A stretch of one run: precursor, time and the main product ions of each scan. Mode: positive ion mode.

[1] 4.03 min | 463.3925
strong (>30%): 463.389
medium (5-30%): 461.408 446.382 445.388 445.272 443.414 388.887 359.870 359.247 315.041 311.058 289.186 256.942 236.160 220.929 194.209 193.998 138.130

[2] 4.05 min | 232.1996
strong (>30%): 209.196
medium (5-30%): 223.226 223.195 222.231 222.190 217.206 210.188 208.226 208.207 204.930 201.195 195.183 191.057 158.928 149.011 138.128 133.099 99.978

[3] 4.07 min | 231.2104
strong (>30%): 231.209
medium (5-30%): 224.199 223.197 222.906 222.226 222.200 209.197 197.176 197.134 196.183 153.131 135.115
weak (<5%): 213.200 158.922 157.056 154.120 120.045 96.079

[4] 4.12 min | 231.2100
strong (>30%): 231.211 223.189
medium (5-30%): 224.197 220.215 217.193 208.209 205.929 195.965 187.010 184.012 180.175 179.046 158.933 147.115 138.130 135.120 134.944 118.943

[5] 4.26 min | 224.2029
strong (>30%): 224.200
medium (5-30%): 222.186 215.194 210.184 208.206 101.950
weak (<5%): 222.216 216.200 211.187 206.188 203.182 180.174 168.142 161.100 138.130 119.959 118.114 96.083

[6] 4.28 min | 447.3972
strong (>30%): 447.391
medium (5-30%): 445.377 430.380 418.386 362.881 351.019 330.865 318.881 305.109 298.884 278.099 268.245 224.197 222.184 221.166 220.166 200.956 188.914

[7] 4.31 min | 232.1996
strong (>30%): 223.192 209.195 194.189
medium (5-30%): 232.201 224.198 222.181 212.164 210.189 208.208 196.170 195.180 181.038 147.127 140.120 138.125 122.095 96.081 95.089

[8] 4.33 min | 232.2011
strong (>30%): 223.194 209.194
medium (5-30%): 224.199 215.084 214.185 210.184 209.099 206.978 198.181 195.189 194.933 194.198 188.974 152.115 138.968 132.924 100.988 100.968

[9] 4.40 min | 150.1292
strong (>30%): 135.104 134.096
medium (5-30%): 150.128 148.109 136.106 120.080 119.061 118.062 105.064 93.068
weak (<5%): 137.110 137.056 122.020 116.936 108.080 106.063 91.051

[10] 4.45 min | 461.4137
strong (>30%): 443.407 426.395 377.033 364.248 362.370 356.879 340.260 321.913 298.929 293.930 286.896 249.148 221.124 219.978 210.192 180.931 160.051 114.958

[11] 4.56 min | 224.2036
strong (>30%): 224.201
medium (5-30%): 210.218 208.204 201.176 200.183 190.158 189.183 176.975 166.944 163.071 158.970 156.073 154.135 143.996 139.135 107.090 101.948 98.003

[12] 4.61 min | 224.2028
strong (>30%): 224.202 210.185 101.950
medium (5-30%): 216.189 215.194 208.208 201.060 179.078 154.033 142.977 138.125 119.960 119.003 118.099 117.993 101.012 99.975 98.984

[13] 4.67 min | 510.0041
strong (>30%): 508.333 508.243 475.279 474.264 460.485 456.245 425.906 391.211 375.219 359.399 355.989 354.046 347.134 337.140 334.128 321.132 304.894 233.114

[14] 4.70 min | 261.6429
strong (>30%): 260.123 241.079 233.078 231.150 231.065 215.988 205.022 196.970 180.942 177.002 167.109 164.080 160.929 155.073 145.004 113.986 107.091 101.058

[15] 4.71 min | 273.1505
strong (>30%): 253.142 244.131 240.153 239.093 234.755 231.139 225.168 223.112 216.128 199.931 199.146 197.098 194.101 154.991 117.996 113.985 107.085 104.061

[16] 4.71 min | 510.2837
strong (>30%): 510.279 474.258
medium (5-30%): 475.252 456.245 453.242 412.287 410.261 364.898 354.178 308.827 300.932 282.113 258.927 228.062 197.079 158.966 135.111 123.047

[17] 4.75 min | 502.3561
strong (>30%): 502.353
medium (5-30%): 500.346 477.317 428.316 394.038 382.914 366.294 357.962 341.929 327.335 268.969 268.750 267.167 197.084 195.094 181.961 176.087 149.099

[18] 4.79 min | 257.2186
strong (>30%): 132.101
medium (5-30%): 247.097 238.084 236.955 221.150 178.094 159.123 158.935 146.997 143.996 137.129 135.115 125.091 123.119 121.104 107.083 95.085 93.073

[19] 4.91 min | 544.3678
strong (>30%): 544.361
medium (5-30%): 527.201 492.179 484.343 474.911 450.284 448.820 443.292 443.008 404.492 386.477 385.078 378.375 368.973 363.173 323.171 282.972 276.896

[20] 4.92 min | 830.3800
strong (>30%): 348.072
medium (5-30%): 771.342 738.810 734.856 727.768 665.830 604.286 390.093 371.185 349.075 349.023 348.395 348.139 201.122 158.960 136.061 119.035 107.965

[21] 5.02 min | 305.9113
strong (>30%): 276.882 267.938 267.098 265.183 262.970 261.128 259.000 247.174 245.012 244.909 243.035 198.921 193.117 188.909 186.993 183.111 139.086 121.013

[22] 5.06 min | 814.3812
strong (>30%): 390.081 349.076 348.072 136.062
medium (5-30%): 798.539 702.785 634.668 633.726 593.746 587.835 528.981 434.102 391.076 379.211 369.041 359.991 350.074 211.159

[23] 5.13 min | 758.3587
strong (>30%): 348.069
medium (5-30%): 758.359 698.119 584.809 563.825 539.825 501.789 497.901 496.831 484.760 395.204 370.063 350.077 349.072 244.079 136.060 135.004 119.042

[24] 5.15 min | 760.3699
strong (>30%): 348.071
medium (5-30%): 760.368 573.864 454.921 350.083 349.074 348.140 336.983 136.062 107.965
weak (<5%): 735.003 668.947 531.764 387.320 379.774 338.988

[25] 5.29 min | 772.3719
strong (>30%): 348.073
medium (5-30%): 770.431 588.801 578.235 573.869 473.906 433.000 432.300 352.150 349.079 348.812 289.925 288.974 226.951 173.079 145.102 136.062 135.032

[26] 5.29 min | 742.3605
strong (>30%): 348.070 136.064
medium (5-30%): 688.875 656.839 609.784 589.700 498.852 472.141 350.077 349.068 310.126 287.966 269.188 267.119 175.958 135.051 135.021 107.967

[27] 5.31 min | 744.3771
strong (>30%): 348.071
medium (5-30%): 350.072 349.073 136.063
weak (<5%): 348.112 306.969 158.966 137.066

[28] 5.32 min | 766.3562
strong (>30%): 370.055
medium (5-30%): 662.805 583.804 504.857 490.989 484.878 451.904 390.087 371.049 370.114 360.951 311.926 288.931 235.014 218.096 158.967 158.043 132.993

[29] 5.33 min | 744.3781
strong (>30%): 348.070
medium (5-30%): 696.719 568.915 539.828 526.872 498.339 464.910 451.860 447.917 355.338 350.072 349.075 227.079 226.944 160.921 149.094 137.061 136.060

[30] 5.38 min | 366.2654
strong (>30%): 99.044
medium (5-30%): 330.239 324.334 319.297 286.906 277.183 245.068 233.080 232.018 228.181 223.049 220.914 218.107 213.069 199.896 160.908 147.118 100.047

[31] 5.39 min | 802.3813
strong (>30%): 390.082 136.064
medium (5-30%): 800.445 597.835 536.849 528.838 500.879 428.200 391.127 391.078 377.875 330.901 226.941 211.090 205.004 158.961 137.063 107.966

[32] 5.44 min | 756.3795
strong (>30%): 348.071
medium (5-30%): 709.125 700.308 687.803 653.980 574.770 544.189 534.838 531.167 418.891 368.190 349.075 271.091 226.951 137.061 136.061 135.000 107.965

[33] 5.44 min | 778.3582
strong (>30%): 370.053
medium (5-30%): 768.757 644.983 627.893 597.267 595.853 487.818 476.835 454.861 453.894 400.922 371.059 364.081 348.081 347.037 250.088 120.963 107.967

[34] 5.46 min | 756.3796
strong (>30%): 348.073 206.095
medium (5-30%): 564.817 564.761 498.882 492.882 427.896 408.086 371.784 363.883 349.068 293.173 272.923 249.044 243.948 158.963 136.064 107.967

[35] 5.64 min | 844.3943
strong (>30%): 433.094 432.094 136.062
medium (5-30%): 644.856 639.193 438.203 438.174 436.339 434.089 334.113 311.926 280.890 226.945 200.956 151.074 139.038 107.965 97.026

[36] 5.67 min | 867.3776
strong (>30%): 453.167
medium (5-30%): 582.860 509.903 474.975 457.070 455.225 455.170 455.076 454.174 454.072 286.003
weak (<5%): 594.832 456.073 450.418 319.017 132.984

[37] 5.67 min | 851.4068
strong (>30%): 437.192
medium (5-30%): 776.982 757.096 720.777 652.748 651.914 565.852 509.876 453.169 438.191 437.288 432.078 424.899 378.994 370.062 233.020 226.954 158.965

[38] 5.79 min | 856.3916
strong (>30%): 432.091
medium (5-30%): 834.730 811.809 703.983 688.779 675.271 666.827 603.778 576.832 490.860 455.086 452.881 433.087 431.427 381.295 251.153 136.059 126.054

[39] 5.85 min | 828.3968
strong (>30%): 433.094 432.091 136.060
medium (5-30%): 736.692 577.182 511.164 505.268 440.269 432.188 390.094 369.317 326.130 298.180 259.126 232.935 137.062 135.004 104.102

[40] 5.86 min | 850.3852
strong (>30%): 455.073 454.072
medium (5-30%): 850.392 664.317 645.858 642.756 618.850 615.058 582.857 461.900 456.080 432.114 368.939 334.112 319.025 272.207 259.001 243.952

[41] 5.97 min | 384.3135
strong (>30%): 99.044
medium (5-30%): 331.210 318.939 295.208 294.893 289.126 267.926 265.008 209.183 205.906 201.010 199.135 199.112 179.140 111.074 107.086 100.045 65.957

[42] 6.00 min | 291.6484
strong (>30%): 184.071 181.026 104.107
medium (5-30%): 263.101 255.130 242.102 228.985 207.967 206.973 206.023 180.955 166.062 153.022 145.030 136.927 134.951 124.998 119.088

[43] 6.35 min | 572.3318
strong (>30%): 504.343 445.270 104.107
medium (5-30%): 563.187 487.225 476.835 447.262 446.264 444.261 424.226 423.229 369.917 275.028 258.106 216.918 184.073 105.111 98.984

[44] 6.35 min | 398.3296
strong (>30%): 99.044
medium (5-30%): 396.725 353.926 339.270 329.181 310.181 303.124 296.306 258.888 256.091 242.927 234.947 223.203 179.929 176.129 158.118 158.043 100.048

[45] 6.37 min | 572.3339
strong (>30%): 504.331 445.270
medium (5-30%): 523.269 511.302 505.349 453.194 447.280 446.310 446.258 423.234 415.861 346.881 335.260 333.208 309.207 300.917 200.955 104.110

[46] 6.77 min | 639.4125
strong (>30%): 639.409
medium (5-30%): 594.358 456.991 454.866 428.848 402.869 376.222 372.191 361.190 345.279 294.200 285.170 269.152 238.146 226.952 193.121 185.964 111.114

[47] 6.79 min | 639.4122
strong (>30%): 639.406
medium (5-30%): 599.204 578.338 572.376 555.293 548.822 411.865 384.277 372.194 372.167 360.243 350.889 285.223 262.919 221.149 215.140 180.094 119.083

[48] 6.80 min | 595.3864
strong (>30%): 530.387 505.477 505.348 500.821 457.891 430.873 413.268 365.235 344.845 324.897 305.913 297.176 270.911 266.208 237.154 221.944 167.070 125.055

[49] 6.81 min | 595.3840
strong (>30%): 595.382
medium (5-30%): 592.393 504.261 487.251 475.210 437.183 389.272 315.217 313.199 311.090 302.151 301.139 293.139 282.895 262.926 235.133 200.964 171.063

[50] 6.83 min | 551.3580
strong (>30%): 551.359 184.074
medium (5-30%): 505.300 499.052 487.379 483.228 463.227 398.897 369.338 354.912 329.282 315.190 263.162 262.922 219.073 185.072 174.953 104.107

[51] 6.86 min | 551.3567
strong (>30%): 551.356 184.075
medium (5-30%): 548.372 499.871 492.225 455.898 418.888 415.891 403.241 262.920 252.891 240.094 226.951 186.081 185.079 158.968 107.973 107.959

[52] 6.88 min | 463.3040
strong (>30%): 463.305
medium (5-30%): 461.294 401.162 391.204 377.196 357.154 343.260 323.928 315.109 266.901 262.927 247.095 243.117 214.126 207.951 194.939 186.095 135.005

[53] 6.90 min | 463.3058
strong (>30%): 463.302
medium (5-30%): 415.135 400.901 397.116 363.078 361.222 339.111 337.163 330.901 318.171 294.310 262.913 257.909 231.991 231.206 207.110 179.065 171.058

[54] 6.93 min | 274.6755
strong (>30%): 210.967 192.957 184.073 180.957 118.920 112.991 104.105
medium (5-30%): 264.052 244.028 243.158 228.978 216.979 208.001 179.963 162.948 158.036 136.934 131.003

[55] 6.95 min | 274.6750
strong (>30%): 258.043 210.968 192.960 184.073 162.946 136.930 131.001 112.991 104.105
medium (5-30%): 240.033 226.018 212.944 185.075 172.919 163.955 149.038 139.029 124.998

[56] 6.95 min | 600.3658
strong (>30%): 532.372 473.300 104.107
medium (5-30%): 534.387 533.373 474.304 451.256
weak (<5%): 542.787 510.407 497.273 473.428 228.030 133.105

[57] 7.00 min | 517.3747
strong (>30%): 517.370
medium (5-30%): 491.816 482.163 459.274 457.295 445.221 429.280 421.182 382.850 280.943 279.055 247.955 233.077 220.937 176.992 120.964 103.093 90.971

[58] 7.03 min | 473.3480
strong (>30%): 473.343
medium (5-30%): 457.302 362.893 335.344 294.172 181.020
weak (<5%): 429.317 412.831 405.036 357.872 345.145 330.869 287.689 236.974 227.181 173.076 107.964 102.956

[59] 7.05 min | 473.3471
strong (>30%): 473.345
medium (5-30%): 471.827 457.380 457.306 456.176 424.345 417.161 413.276 405.160 385.292 331.263 298.873 203.142 203.065 201.164 200.948 169.927 104.104

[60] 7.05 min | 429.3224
strong (>30%): 429.317
medium (5-30%): 427.253 424.296 418.076 340.369 340.123 303.897 300.896 246.991 237.084 205.070 198.940 158.962 104.108 90.975
weak (<5%): 371.173 101.950 93.066

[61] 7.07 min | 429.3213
strong (>30%): 429.318
medium (5-30%): 427.701 405.087 372.174 317.138 315.224 311.292 278.078 259.939 247.163 244.137 226.944 184.068 172.916 158.961
weak (<5%): 427.253 423.931 302.081

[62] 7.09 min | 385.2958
strong (>30%): 385.291
medium (5-30%): 357.021 348.209 324.319 318.967 310.925 301.854 298.169 282.303 271.150 234.861 225.081 209.051 199.036 173.021 171.019 157.099 98.060

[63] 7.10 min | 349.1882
strong (>30%): 347.248 283.156 272.926 272.085 255.050 237.136 233.078 222.122 166.061 136.947 134.999 123.080

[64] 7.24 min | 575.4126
strong (>30%): 575.413
medium (5-30%): 502.881 489.334 412.855 410.860 378.920 371.384 363.241 334.892 307.080 304.901 294.954 259.141 235.084 230.928 226.943 140.958 104.106

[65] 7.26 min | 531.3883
strong (>30%): 531.383 473.296
medium (5-30%): 528.440 487.263 475.288 474.297 464.885 392.880 343.258 275.932 262.951 259.958 251.083 243.932 220.943 169.080 153.052 104.108

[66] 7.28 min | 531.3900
strong (>30%): 513.067 487.272 474.299 473.312 466.327 415.285 401.244 339.100 324.892 311.058 274.922 256.900 243.935 236.921 182.958 150.067 124.957 104.108

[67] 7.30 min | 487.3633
strong (>30%): 487.361
medium (5-30%): 366.838 334.891 278.915 267.938 217.085 206.926 200.952 193.009 173.078
weak (<5%): 485.227 439.653 419.175 364.881 282.908 239.138 231.082 221.109

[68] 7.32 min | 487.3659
strong (>30%): 487.359
medium (5-30%): 459.367 448.183 429.123 427.196 411.147 383.221 368.200 367.195 332.950 332.809 291.200 273.100 200.965 200.949 158.970 151.101 122.980

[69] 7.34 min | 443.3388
strong (>30%): 443.333
medium (5-30%): 393.414 355.148 327.868 323.232 289.024 266.881 239.120 209.151 185.140 181.087 121.066
weak (<5%): 441.275 441.221 409.921 358.233

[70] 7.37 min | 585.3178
strong (>30%): 585.317 198.974
medium (5-30%): 478.822 474.252 451.378 435.213 415.143 369.340 357.288 261.128 251.086 244.972 243.945 216.986 200.953 158.965 149.065 104.106

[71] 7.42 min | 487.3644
strong (>30%): 487.363
medium (5-30%): 485.343 464.861 401.297 371.206 316.123 297.249 292.908 236.882 200.954 194.081 179.071 165.096 158.966 140.956
weak (<5%): 427.189 228.173

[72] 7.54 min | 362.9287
strong (>30%): 251.047
medium (5-30%): 361.158 334.703 326.208 319.155 317.167 314.677 306.160 293.057 274.190 271.108 252.059 233.035 193.159 172.958 158.959 129.007 109.873

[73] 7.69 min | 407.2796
strong (>30%): 407.281
medium (5-30%): 405.316 392.184 298.223 297.155 296.160 295.153 283.179 282.183 281.172 273.172 242.929 226.959 225.158 197.123 162.939 149.021 133.988

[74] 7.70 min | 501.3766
strong (>30%): 501.373
medium (5-30%): 486.345 485.331 445.238 395.167 326.938 326.877 304.921 300.921 227.953 219.095 216.048 193.103 169.041 160.961 158.964 135.046 113.065

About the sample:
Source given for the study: Scleractinia
Instrument: maXis
Preparation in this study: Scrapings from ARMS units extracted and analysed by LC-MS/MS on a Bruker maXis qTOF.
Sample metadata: setting: coral reef with pH gradient, Papua New Guinea; method: maXis qTOF LC-MS; material: ARMS unit scrapings
Data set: Papua New Guinea pH gradient ARMS
Tags: marine, coral, ARMS
Repository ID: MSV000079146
